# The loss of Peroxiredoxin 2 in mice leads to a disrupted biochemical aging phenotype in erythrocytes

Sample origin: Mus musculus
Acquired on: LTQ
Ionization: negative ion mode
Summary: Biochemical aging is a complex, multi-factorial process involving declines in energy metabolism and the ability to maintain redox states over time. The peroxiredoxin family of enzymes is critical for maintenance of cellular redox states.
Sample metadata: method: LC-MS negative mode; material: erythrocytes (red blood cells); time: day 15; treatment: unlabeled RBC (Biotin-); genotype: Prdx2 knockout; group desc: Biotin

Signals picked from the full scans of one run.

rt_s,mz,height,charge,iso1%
330,384.4,6.8e3,-,-
330,555.5,6.8e3,-,-
330,274.2,6.0e3,-,-
330,308.5,5.7e3,-,-
330,220.3,5.2e3,-,-
330,140.2,5.0e3,-,-
330,927.3,4.0e3,-,-
330,860.9,1.1e4,-,-
330,438.5,7.9e3,-,-
330,844.4,7.9e3,-,-
330,371.3,7.7e3,-,-
330,390.7,7.2e3,-,-
330,604.5,6.7e3,-,-
330,691.1,4.4e3,-,-
330,677.7,4.3e3,-,-
330,461.4,1.1e4,-,-
330,419.2,1.1e4,-,-
330,433.4,9.9e3,-,-
330,261.3,8.7e3,-,-
330,217.2,7.5e3,-,-
330,462.4,7.5e3,-,-
330,520.2,7.2e3,-,-
330,477.5,6.5e3,-,-
330,708.5,6.4e3,-,-
330,695.0,6.4e3,-,-
330,600.2,6.1e3,-,-
330,678.6,5.2e3,-,-
330,450.3,4.9e3,-,-
330,752.8,4.5e3,-,-
331,495.3,1.6e4,-,-
331,417.4,1.5e4,-,-
331,633.9,1.4e4,-,-
331,244.2,1.2e4,-,-
331,661.6,1.2e4,-,-
331,424.4,9.8e3,-,-
331,628.4,9.2e3,-,-
331,369.4,8.7e3,-,-
331,595.3,7.9e3,-,-
331,478.3,7.0e3,-,-
331,203.2,6.3e3,-,-
331,773.6,6.0e3,-,-
331,292.4,4.3e3,-,-
331,825.5,3.4e3,-,-
331,356.3,1.4e4,-,-
331,659.5,1.2e4,-,-
331,148.2,1.1e4,-,-
331,278.3,1.1e4,-,-
331,463.5,1.1e4,-,-
331,212.2,9.7e3,-,-
331,550.5,9.6e3,1,53
331,846.1,9.0e3,-,-
331,570.3,8.9e3,-,-
331,245.2,8.1e3,-,-
331,710.1,7.2e3,-,-
331,226.2,7.0e3,-,-
331,711.8,6.5e3,-,-
331,554.4,6.1e3,-,-
331,816.5,5.3e3,-,-
331,490.2,5.0e3,-,-
331,606.7,1.3e4,-,-
331,354.3,1.3e4,-,-
331,377.3,1.2e4,-,-
331,660.7,9.8e3,-,-
331,376.5,9.1e3,-,-
331,841.9,9.0e3,-,-
331,464.4,8.9e3,-,-
331,170.2,8.8e3,-,-
331,651.5,8.6e3,-,-
331,618.6,7.0e3,-,-
331,723.7,7.0e3,-,-
331,845.1,6.4e3,-,-
331,434.5,6.3e3,-,-
331,555.0,5.9e3,-,-
331,612.9,4.8e3,-,-
331,504.2,3.5e3,-,-
332,719.5,1.5e4,-,-
332,621.6,1.3e4,-,-
332,460.5,1.1e4,-,-
332,415.0,9.7e3,-,-
332,860.0,7.4e3,-,-
332,676.7,7.0e3,-,-
332,196.3,4.6e3,-,-
332,272.2,4.5e3,-,-
332,204.2,4.3e3,-,-
332,452.3,4.2e3,-,-
332,459.4,1.6e4,-,-
332,131.2,1.2e4,-,-
332,862.1,1.2e4,-,-
332,399.5,1.1e4,-,-
332,883.3,1.1e4,-,-
332,691.8,1.1e4,-,-
332,638.0,8.6e3,-,-
332,114.2,7.4e3,-,-
332,507.5,6.7e3,-,-
332,349.4,5.8e3,-,-
332,882.0,5.6e3,-,-
332,631.5,4.8e3,-,-
332,263.3,4.0e3,-,-
332,581.7,3.8e3,-,-
333,397.3,1.3e4,-,-
333,394.2,1.3e4,-,-
333,884.2,1.3e4,-,-
333,420.4,1.2e4,-,-
333,651.8,1.0e4,-,-
333,407.5,1.0e4,-,-
333,144.4,8.9e3,-,-
333,695.9,8.5e3,-,-
333,879.3,7.7e3,-,-
333,505.2,6.6e3,-,-
333,848.3,5.8e3,-,-
333,235.2,4.3e3,-,-
333,837.0,3.8e3,-,-
333,419.5,1.0e4,-,-
333,752.3,7.2e3,-,-
333,733.5,5.2e3,-,-
333,472.7,4.7e3,-,-
333,539.5,3.9e3,-,-
333,372.3,1.5e4,-,-
333,883.6,1.4e4,-,-
333,857.1,1.4e4,-,-
333,323.3,8.4e3,-,-
333,655.5,8.0e3,-,-
333,715.6,6.9e3,-,-
333,338.5,6.7e3,-,-
333,174.1,6.4e3,-,-
333,680.2,6.2e3,-,-
333,668.6,5.4e3,-,-
333,869.9,5.4e3,-,-
333,863.2,4.8e3,-,-
333,705.4,3.8e3,-,-
334,847.4,1.2e4,-,-
334,593.9,1.1e4,1,33
334,844.5,9.5e3,-,-
334,469.5,8.8e3,-,-
334,721.6,8.7e3,-,-
334,709.3,7.7e3,-,-
334,456.2,7.7e3,-,-
334,276.6,6.3e3,-,-
334,458.5,5.3e3,-,-
334,454.7,5.3e3,-,-
334,889.3,5.1e3,-,-
334,669.7,4.6e3,-,-
334,786.4,4.1e3,-,-
334,582.6,3.5e3,-,-
334,388.3,3.3e3,-,-
334,209.2,1.1e4,-,-
334,187.2,1.1e4,-,-
334,723.4,9.8e3,-,-
334,720.4,8.6e3,-,-
334,296.3,8.5e3,-,-
334,886.9,8.4e3,-,-
334,410.5,7.3e3,-,-
334,714.3,7.0e3,-,-
334,678.9,5.4e3,-,-
334,535.3,5.1e3,-,-
334,421.5,4.5e3,-,-
335,505.9,8.9e3,-,-
335,251.3,8.7e3,-,-
335,296.5,8.5e3,-,-
335,690.5,7.9e3,-,-
335,677.2,7.0e3,-,-
335,644.6,6.8e3,-,-
335,437.4,6.2e3,-,-
335,583.5,4.8e3,-,-
335,102.2,1.6e4,-,-
335,399.1,1.3e4,-,-
335,665.0,1.1e4,-,-
335,653.9,1.1e4,-,-
335,742.6,1.1e4,-,-
335,415.4,1.0e4,-,-
335,442.6,9.8e3,-,-
335,280.4,9.2e3,-,-
335,176.1,7.7e3,-,-
335,619.5,7.0e3,-,-
335,479.4,6.8e3,-,-
335,326.4,6.7e3,-,-
335,862.9,5.8e3,-,-
335,370.2,5.3e3,-,-
335,563.5,4.9e3,-,-
335,885.4,1.0e4,-,-
335,386.3,8.1e3,-,-
335,888.1,6.9e3,-,-
335,679.8,6.4e3,-,-
335,491.3,6.1e3,-,-
335,830.0,5.7e3,-,-
335,522.6,5.2e3,-,-
335,192.3,3.9e3,-,-
336,666.6,1.6e4,-,-
336,599.4,1.4e4,-,-
336,392.3,1.0e4,-,-
336,358.3,8.3e3,-,-
336,569.9,8.2e3,-,-
336,343.9,7.5e3,-,-
336,888.7,5.7e3,-,-
336,152.2,1.6e4,-,-
336,784.4,1.6e4,1,61
336,125.1,9.4e3,-,-
336,816.5,6.9e3,-,-
336,609.7,5.7e3,-,-
337,484.2,1.5e4,-,-
337,656.6,1.5e4,-,-
337,685.1,1.2e4,-,-
337,138.2,1.2e4,-,-
337,527.6,9.2e3,-,-
337,576.3,9.1e3,-,-
337,940.3,8.2e3,-,-
337,891.5,7.8e3,-,-
337,224.2,7.6e3,-,-
337,188.1,7.5e3,-,-
337,337.0,6.5e3,-,-
337,716.5,6.1e3,-,-
337,950.5,3.1e3,-,-
337,443.4,1.6e4,-,-
337,428.1,1.6e4,-,-
337,689.3,1.4e4,-,-
337,412.3,1.2e4,-,-
337,485.3,1.1e4,-,-
337,504.3,1.1e4,-,-
337,309.3,1.0e4,-,-
337,265.3,9.4e3,-,-
337,411.3,9.3e3,-,-
337,424.5,9.1e3,-,-
337,652.4,8.5e3,-,-
337,128.2,8.2e3,-,-
337,872.3,8.2e3,-,-
337,818.2,8.0e3,-,-
337,451.6,7.4e3,-,-
337,786.7,5.0e3,-,-
337,598.4,4.7e3,-,-
337,745.9,3.4e3,-,-
337,482.3,1.6e4,-,-
337,573.3,1.5e4,-,-
337,743.5,1.5e4,-,-
337,117.1,1.4e4,-,-
337,499.3,1.3e4,-,-
337,505.5,1.2e4,-,-
337,690.9,1.1e4,-,-
337,291.2,1.1e4,-,-
337,438.4,1.0e4,-,-
337,504.8,9.9e3,-,-
337,528.6,9.2e3,-,-
338,804.5,1.4e4,-,-
338,822.2,1.4e4,1,46
338,371.8,1.1e4,-,-
338,483.3,1.1e4,-,-
338,376.4,9.6e3,-,-
338,467.3,7.0e3,-,-
338,881.5,6.3e3,-,-
338,811.1,3.6e3,-,-
338,420.3,1.2e4,-,-
338,429.6,1.1e4,-,-
338,663.7,1.1e4,-,-
338,449.3,1.0e4,-,-
338,181.2,9.7e3,-,-
338,371.2,9.5e3,-,-
338,666.9,9.3e3,-,-
338,668.7,6.9e3,-,-
338,752.7,6.9e3,-,-
338,932.3,5.7e3,-,-
339,746.5,1.2e4,-,-
339,425.3,1.1e4,-,-
339,231.1,1.1e4,-,-
339,537.4,1.0e4,-,-
339,391.0,9.0e3,-,-
339,903.8,9.0e3,-,-
339,870.6,7.9e3,-,-
339,264.4,6.2e3,-,-
339,245.3,6.0e3,-,-
339,653.4,5.5e3,-,-
339,272.2,4.2e3,-,-
339,306.4,3.7e3,-,-
339,628.8,1.2e4,-,-
339,239.2,9.2e3,-,-
339,731.1,9.2e3,-,-
339,429.2,8.9e3,-,-
339,377.2,7.5e3,-,-
339,538.9,6.6e3,-,-
339,882.5,6.0e3,-,-
339,324.3,5.2e3,-,-
339,259.0,1.5e4,-,-
339,687.2,1.0e4,-,-
339,691.5,1.0e4,-,-
339,348.4,9.4e3,-,-
339,355.5,8.5e3,-,-
339,616.3,6.8e3,-,-
339,480.3,6.8e3,-,-
339,509.7,4.0e3,-,-
340,407.5,1.5e4,-,-
340,887.5,1.5e4,-,-
340,836.2,1.4e4,-,-
340,374.5,1.0e4,-,-
340,796.4,1.0e4,-,-
340,878.4,7.1e3,-,-
340,510.9,5.1e3,-,-
340,611.7,4.8e3,-,-
340,288.3,4.7e3,-,-
340,240.3,4.6e3,-,-
340,762.7,9.5e3,-,-
340,226.2,8.7e3,-,-
340,280.5,8.4e3,-,-
340,618.4,8.0e3,-,-
340,704.3,7.4e3,-,-
340,628.2,6.6e3,-,-
340,385.1,4.3e3,-,-
340,526.3,1.6e4,-,-
340,222.2,1.4e4,-,-
340,441.5,1.2e4,-,-
340,665.7,1.1e4,-,-
340,826.5,1.0e4,-,-
340,354.4,9.5e3,-,-
340,667.6,9.4e3,-,-
340,863.5,6.3e3,-,-
340,521.5,5.7e3,-,-
340,356.8,5.6e3,-,-
340,549.5,5.2e3,-,-
340,687.7,5.2e3,-,-
340,734.7,5.1e3,-,-
340,216.4,3.9e3,-,-
340,677.3,3.6e3,-,-
341,666.7,1.3e4,-,-
341,877.7,9.3e3,-,-
341,460.5,9.0e3,-,-
341,263.4,6.2e3,-,-
341,292.4,5.3e3,-,-
341,888.1,4.4e3,-,-
341,109.1,1.5e4,-,-
341,148.2,1.3e4,-,-
341,244.1,1.1e4,-,-
341,721.6,1.1e4,-,-
341,731.5,9.7e3,-,-
341,708.2,9.0e3,1,66
341,651.8,8.9e3,-,-
341,695.2,8.9e3,-,-
341,782.5,7.8e3,-,-
341,296.5,7.5e3,-,-
341,273.2,6.3e3,-,-
341,890.2,6.3e3,-,-
341,749.3,6.3e3,-,-
341,707.3,5.8e3,-,-
341,661.8,5.5e3,-,-
342,512.8,1.3e4,-,-
342,506.5,1.0e4,1,52
342,168.1,1.0e4,-,-
342,555.9,9.6e3,-,-
342,516.1,9.4e3,-,-
342,412.6,7.3e3,-,-
342,389.0,6.1e3,-,-
342,118.3,6.0e3,-,-
342,677.9,5.7e3,-,-
342,779.8,5.6e3,-,-
342,426.6,5.4e3,-,-
342,467.7,5.1e3,-,-
342,290.0,2.4e3,-,-
342,884.4,1.5e4,-,-
342,495.3,1.5e4,-,-
342,392.5,1.2e4,-,-
342,513.6,1.1e4,-,-
342,666.1,1.1e4,-,-
342,371.5,5.9e3,-,-
342,854.6,5.9e3,-,-
342,484.1,5.8e3,-,-
342,274.2,4.8e3,-,-
342,840.5,4.3e3,-,-
342,608.1,3.5e3,-,-
342,716.9,1.3e4,-,-
342,373.5,1.2e4,-,-
342,372.3,9.9e3,-,-
342,495.8,8.4e3,-,-
342,502.3,8.1e3,-,-
342,421.2,6.9e3,-,-
342,619.8,6.1e3,-,-
342,597.6,5.3e3,-,-
342,457.4,5.1e3,-,-
342,142.3,4.3e3,-,-
343,398.6,1.4e4,-,-
343,374.9,9.7e3,-,-
343,393.4,9.5e3,-,-
343,483.0,9.2e3,-,-
343,679.5,6.7e3,-,-
343,461.5,6.1e3,-,-
343,370.4,5.6e3,-,-
343,706.6,5.3e3,-,-
343,402.2,1.5e4,-,-
343,343.5,1.4e4,-,-
343,471.3,1.1e4,1,51
343,369.3,1.0e4,-,-
343,338.4,7.5e3,-,-
343,638.0,7.4e3,-,-
343,262.2,5.0e3,-,-
343,700.6,4.8e3,-,-
343,904.5,4.3e3,-,-
344,271.3,1.2e4,-,-
344,680.2,9.0e3,1,66
344,464.7,6.4e3,-,-
344,427.4,6.3e3,-,-
344,864.4,5.7e3,-,-
344,787.8,5.3e3,-,-
344,696.1,4.9e3,-,-
344,629.4,4.8e3,-,-
344,604.5,1.3e4,1,42
